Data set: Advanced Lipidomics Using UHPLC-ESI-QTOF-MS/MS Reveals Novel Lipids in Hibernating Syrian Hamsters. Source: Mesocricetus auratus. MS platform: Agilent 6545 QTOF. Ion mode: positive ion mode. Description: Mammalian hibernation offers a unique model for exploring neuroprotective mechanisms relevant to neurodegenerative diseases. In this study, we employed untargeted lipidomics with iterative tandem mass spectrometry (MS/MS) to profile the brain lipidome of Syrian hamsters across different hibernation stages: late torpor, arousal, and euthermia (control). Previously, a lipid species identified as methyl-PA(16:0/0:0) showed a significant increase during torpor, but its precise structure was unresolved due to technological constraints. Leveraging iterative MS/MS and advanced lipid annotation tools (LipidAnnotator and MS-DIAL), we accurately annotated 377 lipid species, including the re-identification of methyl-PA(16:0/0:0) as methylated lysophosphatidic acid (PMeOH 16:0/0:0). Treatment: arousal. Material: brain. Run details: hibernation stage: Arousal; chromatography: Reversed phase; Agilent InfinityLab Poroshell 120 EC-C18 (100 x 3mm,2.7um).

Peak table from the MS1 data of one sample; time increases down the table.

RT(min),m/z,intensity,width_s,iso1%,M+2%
2.84,301.223,7.2e2,8,-,-
2.84,340.332,5.5e2,4,-,-
2.85,416.372,5.4e2,20,-,-
2.87,583.324,1.5e3,5,-,-
2.87,435.266,1.0e3,25,-,-
2.87,385.178,6.9e2,74,-,-
2.87,361.365,5.3e2,21,-,-
2.89,606.275,1.5e3,5,-,-
2.89,462.292,1.1e3,12,-,-
2.89,712.220,1.0e3,6,-,-
2.89,546.254,8.6e2,6,-,-
2.89,644.231,5.8e2,5,-,-
2.89,251.184,5.5e2,35,-,-
2.92,526.314,4.5e3,6,28,-
2.92,552.306,3.1e3,5,20,-
2.92,574.288,1.4e3,5,-,-
2.92,674.462,1.1e3,4,-,-
2.92,548.296,1.0e3,6,-,-
2.92,715.489,6.5e2,4,-,-
2.94,510.355,2.4e3,5,26,-
2.94,352.321,1.3e3,5,-,-
2.94,360.358,1.1e3,5,-,-
2.94,570.277,7.0e2,7,-,-
2.95,373.306,5.7e2,5,-,-
2.97,403.284,2.2e3,5,28,-
2.97,441.240,1.5e3,4,-,-
2.97,311.237,1.1e3,4,-,-
2.97,484.447,9.6e2,4,-,-
3.00,435.334,6.4e2,5,-,-
3.00,140.069,5.2e2,67,-,-
3.02,548.371,1.7e3,6,43,-
3.02,238.094,9.7e2,13,-,-
3.02,493.384,7.2e2,6,-,-
3.02,138.091,5.3e2,29,-,-
3.03,378.332,5.7e2,19,-,-
3.03,417.345,5.4e2,18,-,-
3.05,510.355,2.7e3,5,-,-
3.05,416.348,2.0e3,5,-,-
3.05,482.364,7.4e2,5,-,-
3.05,226.181,5.3e2,53,-,-
3.07,537.149,4.4e3,5,47,37
3.07,409.329,4.2e3,5,30,-
3.07,467.384,3.7e3,5,-,-
3.07,223.064,3.2e3,4,-,-
3.07,355.069,2.2e3,4,-,-
3.07,379.284,1.8e3,5,-,-
3.07,396.311,1.5e3,5,-,-
3.07,520.140,1.4e3,4,-,-
3.07,521.137,1.1e3,4,-,-
3.07,431.313,6.0e2,4,-,-
3.08,460.280,2.9e3,4,-,-
3.08,461.286,2.6e3,83,-,-
3.08,519.139,2.5e3,5,-,-
3.08,482.262,1.7e3,5,-,-
3.08,423.336,1.3e3,8,-,-
3.08,716.550,9.2e2,24,37,-
3.08,448.367,7.4e2,8,-,-
3.08,465.331,5.3e2,41,-,-
3.10,395.305,1.4e3,7,-,-
3.10,414.404,1.3e3,8,-,-
3.10,383.216,8.2e2,4,-,-
3.10,458.323,7.9e2,7,-,-
3.10,252.124,6.9e2,75,-,-
3.10,301.216,6.1e2,9,-,-
3.13,412.389,3.3e3,9,-,-
3.13,506.359,1.1e3,4,-,-
3.13,354.336,1.1e3,8,-,-
3.15,672.525,1.2e3,13,-,-
3.15,506.324,9.6e2,10,-,-
3.15,468.308,7.6e2,4,-,-
3.15,440.313,5.5e2,5,-,-
3.15,469.314,5.5e2,12,-,-
3.15,320.294,5.4e2,32,-,-
3.17,371.163,8.8e2,116,-,-
3.18,286.274,2.2e3,4,-,-
3.18,358.343,1.7e3,5,-,-
3.18,508.380,7.1e2,8,-,-
3.20,628.499,1.7e3,126,-,-
3.20,566.427,7.3e2,74,-,-
3.20,536.374,6.3e2,5,-,-
3.20,383.328,5.4e2,30,-,-
3.20,361.365,5.2e2,72,-,-
3.22,498.463,3.0e3,5,32,-
3.22,590.280,8.0e2,5,-,-
3.22,441.415,6.0e2,6,-,-
3.22,179.118,5.6e2,11,-,-
3.23,508.277,3.3e3,5,25,-
3.23,703.537,5.5e2,96,-,-
3.25,416.348,4.0e3,5,-,-
3.25,584.473,2.4e3,105,-,-
3.25,463.316,1.0e3,61,-,-
3.25,371.373,6.7e2,5,-,-
3.27,601.474,8.8e2,39,-,-
3.27,573.455,5.7e2,27,-,-
3.28,409.320,2.1e3,8,-,-
3.28,429.290,2.1e3,7,37,-
3.28,409.230,1.6e3,5,30,-
3.28,327.227,1.1e3,5,-,-
3.28,546.353,1.0e3,5,-,-
3.28,212.201,7.5e2,7,-,-
3.28,586.468,5.5e2,64,-,-
3.28,457.411,5.5e2,23,-,-
3.28,485.216,5.5e2,6,-,-
3.30,443.305,2.0e3,7,31,-
3.30,465.361,1.9e3,149,-,-
3.30,395.305,1.9e3,7,25,-
3.30,423.337,1.7e3,8,-,-
3.30,457.321,1.6e3,7,-,-
3.30,437.352,1.0e3,7,-,-
3.30,361.223,8.1e2,24,-,-
3.30,210.197,6.9e2,13,-,-
3.30,487.411,5.7e2,7,-,-
3.30,116.072,5.2e2,12,-,-
3.32,427.303,1.2e3,5,-,-
3.32,387.313,8.3e2,4,-,-
3.32,377.241,8.0e2,4,-,-
3.32,415.275,6.8e2,8,-,-
3.32,400.377,5.9e2,35,-,-
3.33,540.447,3.4e3,122,38,-
3.33,336.325,2.7e3,7,-,-
3.33,541.420,1.4e3,4,53,-
3.33,459.245,1.0e3,4,-,-
3.35,414.396,1.0e3,7,-,-
3.37,385.369,2.2e3,4,-,-
3.37,103.955,7.2e2,73,-,-
3.38,348.287,1.5e3,6,-,-
3.38,504.307,1.4e3,4,-,-
3.38,440.384,7.7e2,9,-,-
3.38,485.441,6.2e2,46,-,-
3.40,454.389,2.8e3,5,34,-
3.40,550.387,1.6e3,6,42,-
3.40,427.389,1.0e3,74,-,-
3.40,331.284,1.0e3,4,-,-
3.42,445.120,1.7e3,4,-,-
3.42,377.329,1.6e3,77,-,-
3.42,369.240,1.6e3,4,-,-
3.42,727.601,1.3e3,4,-,-
3.42,378.331,6.7e2,55,-,-
3.42,204.123,6.4e2,71,-,-
3.43,434.374,2.9e3,5,45,-
3.43,376.319,1.6e3,14,-,-
3.43,328.320,9.9e2,5,-,-
3.43,623.453,5.8e2,9,-,-
3.47,394.352,3.8e3,262,-,-
3.47,582.423,2.3e3,5,39,-
3.47,286.274,2.3e3,5,-,-
3.47,628.356,1.3e3,5,-,-
3.47,512.478,1.1e3,4,-,-
3.47,256.264,1.0e3,6,-,-
3.47,210.113,5.3e2,72,-,-
3.48,508.340,2.0e3,5,-,-
3.48,421.360,8.1e2,72,-,-
3.50,408.368,3.5e3,105,-,-
3.50,452.313,8.3e2,6,-,-
3.52,282.279,9.0e2,11,-,-
3.52,466.368,6.4e2,30,-,-
3.52,457.288,5.2e2,46,-,-
3.53,151.096,1.6e3,110,-,-
3.53,497.424,1.3e3,83,35,-
3.53,370.386,7.3e2,38,-,-
3.55,348.311,3.6e3,4,25,-
3.55,691.529,3.4e3,4,-,-
3.55,749.477,3.2e3,5,48,-
3.55,726.603,2.4e3,5,-,-
3.55,395.305,2.1e3,6,-,-
3.55,435.265,1.9e3,76,32,-
3.55,608.291,1.5e3,5,-,-
3.55,423.337,1.4e3,7,-,-
3.55,429.253,1.4e3,5,-,-
3.55,350.326,1.4e3,126,36,-
3.55,239.237,1.2e3,4,-,-
3.55,714.236,9.0e2,4,-,-
3.55,501.383,6.4e2,197,-,-
3.55,415.273,5.8e2,8,-,-
3.55,123.117,5.4e2,18,-,-
3.57,409.321,1.7e3,7,-,-
3.57,572.369,9.2e2,4,-,-
3.57,333.298,8.8e2,13,-,-
3.57,541.392,6.1e2,6,-,-
3.57,246.929,5.3e2,76,-,-
3.58,437.303,1.0e3,4,-,-
3.58,347.315,5.8e2,79,-,-
3.60,405.368,1.2e3,70,-,-
3.60,558.356,1.1e3,4,-,-
3.62,364.342,1.2e3,102,-,-
3.65,530.322,1.8e3,5,-,-
3.65,312.362,1.0e3,109,-,-
3.65,171.155,6.8e2,83,-,-
3.67,552.304,8.9e2,4,-,-
3.67,336.311,7.7e2,59,-,-
3.67,303.289,5.8e2,24,-,-
3.67,107.071,5.7e2,27,-,-
3.68,395.356,1.1e3,138,-,-
3.68,400.292,9.0e2,93,-,-
3.68,171.139,5.4e2,7,-,-
3.70,379.282,4.4e3,5,23,-
3.70,496.420,4.0e3,128,-,-
3.70,389.397,1.2e3,79,-,-
3.70,395.256,7.2e2,4,-,-
3.70,357.302,6.4e2,27,-,-
3.70,374.327,6.1e2,75,-,-
3.70,608.473,5.3e2,8,-,-
3.72,920.686,5.5e2,11,-,-
3.73,175.148,1.8e3,4,-,-
3.73,193.159,1.6e3,5,-,-
3.73,226.180,1.6e3,4,-,-
3.73,211.169,1.6e3,4,-,-
3.73,227.212,1.3e3,4,-,-
3.73,424.282,1.2e3,5,-,-
3.73,270.242,1.0e3,5,-,-
3.73,250.178,9.8e2,4,-,-
3.73,109.101,7.0e2,16,-,-
3.73,876.660,5.9e2,11,-,-
3.73,174.149,5.4e2,11,-,-
3.75,445.120,2.6e3,5,-,-
3.75,611.167,2.2e3,4,61,56
3.75,593.157,2.0e3,4,-,-
3.75,453.398,1.4e3,98,-,-
3.75,446.121,1.3e3,4,-,-
3.75,447.118,9.5e2,4,-,-
3.75,400.377,6.9e2,97,-,-
3.75,225.061,6.2e2,4,-,-
3.77,241.074,2.0e3,4,-,-
3.77,399.367,1.6e3,4,-,-
3.77,594.159,1.3e3,4,62,-
3.77,309.289,1.2e3,4,-,-
3.80,832.634,5.8e2,10,-,-
3.80,240.153,5.5e2,25,-,-
3.80,508.377,5.3e2,6,-,-
3.82,520.423,6.9e2,7,-,-
3.83,388.394,3.2e3,103,-,-
3.83,391.350,1.7e3,142,-,-
3.85,228.179,8.5e2,6,-,-
3.85,788.611,7.0e2,69,-,-
3.85,202.962,5.7e2,58,-,-
3.87,532.366,1.2e3,4,-,-
3.87,172.115,1.2e3,106,-,-
3.87,115.093,5.7e2,16,-,-
3.88,409.372,1.0e3,91,-,-
3.88,534.355,6.0e2,4,-,-
3.88,744.580,5.5e2,52,-,-
3.88,385.298,5.2e2,19,-,-
3.90,488.311,2.6e3,5,31,-
3.90,510.294,1.8e3,4,-,-
3.90,372.345,7.2e2,11,-,-
3.90,341.289,5.9e2,6,-,-
3.90,593.441,5.5e2,17,-,-
3.92,266.172,7.1e2,8,-,-
3.92,157.141,6.5e2,26,-,-
3.92,256.299,6.3e2,26,-,-
3.93,452.394,4.6e3,129,-,-
3.93,244.190,3.2e3,4,-,-
3.93,226.180,2.1e3,6,-,-
3.93,424.282,1.4e3,4,-,-
3.93,211.169,1.1e3,4,-,-
3.93,175.148,1.1e3,4,-,-
3.93,193.158,1.1e3,4,-,-
3.93,250.178,8.1e2,7,-,-
3.93,221.174,8.0e2,4,-,-
3.93,226.136,7.8e2,14,-,-
3.93,178.132,7.0e2,6,-,-
3.95,700.552,6.6e2,35,-,-
3.95,109.101,6.5e2,10,-,-
3.97,367.280,2.0e3,4,-,-
3.97,440.421,9.1e2,8,-,-
3.97,484.411,6.0e2,117,-,-
3.97,585.446,6.0e2,14,-,-
3.97,586.462,5.8e2,14,-,-
3.97,494.406,5.5e2,26,-,-
3.98,492.346,1.2e3,5,-,-
3.98,242.284,9.8e2,150,-,-
3.98,389.259,6.7e2,75,-,-
3.98,747.535,6.1e2,27,-,-
3.98,484.382,6.0e2,40,-,-
3.98,371.228,5.9e2,48,-,-
4.00,395.305,1.9e3,6,-,-
4.00,601.437,1.2e3,6,56,-
4.00,411.246,8.1e2,4,-,-
4.00,615.455,8.0e2,8,-,-
4.00,444.308,6.5e2,13,-,-
4.00,410.324,5.7e2,10,-,-
4.00,565.364,5.6e2,7,-,-
4.02,284.294,7.3e2,5,-,-
4.02,656.529,6.2e2,42,-,-
4.02,126.127,5.7e2,36,-,-
4.03,328.321,2.4e3,5,22,-
4.03,386.380,1.2e3,23,-,-
4.03,470.394,6.0e2,21,-,-
4.05,725.523,6.0e2,22,-,-
4.07,612.504,8.5e2,7,-,-
4.07,314.304,7.7e2,7,-,-
4.08,385.379,2.8e3,85,-,-
4.08,681.495,7.6e2,15,91,-
4.08,629.502,6.4e2,97,-,-
4.08,392.354,6.1e2,47,-,-
4.08,320.293,5.6e2,36,-,-
4.10,778.211,8.5e2,4,-,-
4.10,251.185,6.7e2,21,-,-
4.12,609.217,3.3e3,4,51,39
4.12,519.139,1.6e3,4,43,-
4.12,455.336,1.4e3,4,-,-
4.12,371.101,1.2e3,4,-,-
4.12,450.378,1.2e3,7,-,-
4.12,819.237,9.6e2,4,-,-
4.12,415.342,8.8e2,6,-,-
4.12,569.483,5.6e2,22,-,-
4.13,354.337,9.2e2,5,-,-
4.13,659.485,8.1e2,7,81,-
4.13,568.477,7.7e2,44,-,-
4.13,412.388,7.7e2,13,-,-
4.13,409.184,5.3e2,50,-,-
4.15,637.468,8.8e2,7,100,-
4.15,438.349,8.4e2,5,-,-
4.17,384.447,7.2e2,26,-,-
4.17,703.506,5.9e2,7,-,-
4.17,384.419,5.4e2,24,-,-
4.18,658.510,1.4e3,297,-,-
4.18,615.457,1.2e3,8,55,-
4.18,553.422,1.1e3,6,58,-
4.18,519.380,8.2e2,33,-,-
4.18,524.450,6.7e2,52,-,-
4.18,433.284,6.1e2,53,-,-
4.18,172.097,5.9e2,66,-,-
4.18,528.436,5.4e2,22,-,-
4.20,397.271,2.3e3,5,-,-
4.20,506.389,1.1e3,117,-,-
4.20,525.454,5.6e2,4,-,-
4.22,340.393,3.4e3,72,28,-
4.22,783.664,1.5e3,4,-,-
4.22,593.443,1.1e3,9,52,-
4.22,1168.849,5.6e2,11,-,-
4.22,233.931,5.2e2,12,-,-
4.23,365.303,2.6e3,5,27,-
4.23,552.402,1.6e3,5,-,-
4.23,381.340,7.6e2,49,-,-
4.23,480.423,6.8e2,44,-,-
4.25,369.384,4.1e3,81,-,-
4.25,310.310,3.3e3,4,20,-
4.25,571.431,1.3e3,5,-,-
4.25,525.426,1.3e3,5,-,-
4.27,1124.823,9.1e2,6,-,-
4.28,578.417,1.3e3,5,-,-
4.30,455.383,1.9e3,5,-,-
4.30,1080.796,1.2e3,6,44,-
4.30,702.535,1.1e3,154,-,-
4.30,372.345,7.3e2,4,-,-
4.32,456.369,2.7e3,4,28,-
4.32,445.120,1.9e3,4,-,-
4.32,463.305,1.9e3,5,-,-
4.32,443.305,1.8e3,9,-,-
4.32,439.342,1.8e3,5,37,-
4.32,371.101,1.7e3,4,-,-
4.32,667.176,1.6e3,4,-,-
4.32,223.064,1.2e3,4,-,-
4.32,314.304,9.9e2,5,-,-
4.32,573.410,8.6e2,6,-,-
4.32,527.403,6.0e2,25,-,-
4.32,586.470,5.8e2,24,-,-
4.33,747.591,3.7e3,4,41,-
4.33,267.269,2.0e3,4,-,-
4.33,457.284,1.8e3,6,36,-
4.33,167.034,1.4e3,5,-,-
4.33,113.133,1.3e3,5,-,-
4.33,769.573,1.3e3,5,56,-
4.33,1036.770,1.0e3,7,61,-
4.33,539.285,1.0e3,5,-,-
4.33,529.231,8.9e2,5,-,-
4.33,485.282,8.5e2,5,-,-
4.33,210.197,8.4e2,5,-,-
4.33,196.180,8.1e2,47,-,-
4.33,653.223,7.4e2,4,-,-
4.33,821.514,6.7e2,4,-,-
4.33,436.397,6.5e2,23,-,-
4.33,285.279,6.1e2,4,-,-
4.33,123.117,5.8e2,9,-,-
4.33,776.572,5.6e2,86,-,-
4.33,109.101,5.5e2,8,-,-
4.33,586.460,5.3e2,9,-,-
4.35,783.663,4.5e3,7,50,14
4.35,395.305,3.1e3,7,27,-
4.35,409.321,2.7e3,7,-,-
4.35,423.337,2.7e3,8,-,-
4.35,279.159,2.7e3,5,-,-
4.35,106.966,2.4e3,171,-,-
4.35,188.968,1.6e3,125,-,-
4.35,457.321,1.5e3,12,34,-
4.35,104.992,1.4e3,200,-,-
4.35,572.451,1.1e3,19,-,-
4.35,659.511,8.4e2,104,-,-
4.35,573.461,8.0e2,95,-,-
4.35,465.332,7.5e2,50,-,-
4.35,803.545,6.0e2,4,-,-
4.35,240.153,5.8e2,46,-,-
4.35,515.411,5.3e2,32,-,-
4.35,436.343,5.3e2,5,-,-
4.37,472.410,2.5e3,5,35,-
4.37,413.266,2.3e3,38,38,27
4.37,429.288,1.6e3,9,-,-
4.37,437.351,1.4e3,7,-,-
4.37,358.368,1.2e3,44,-,-
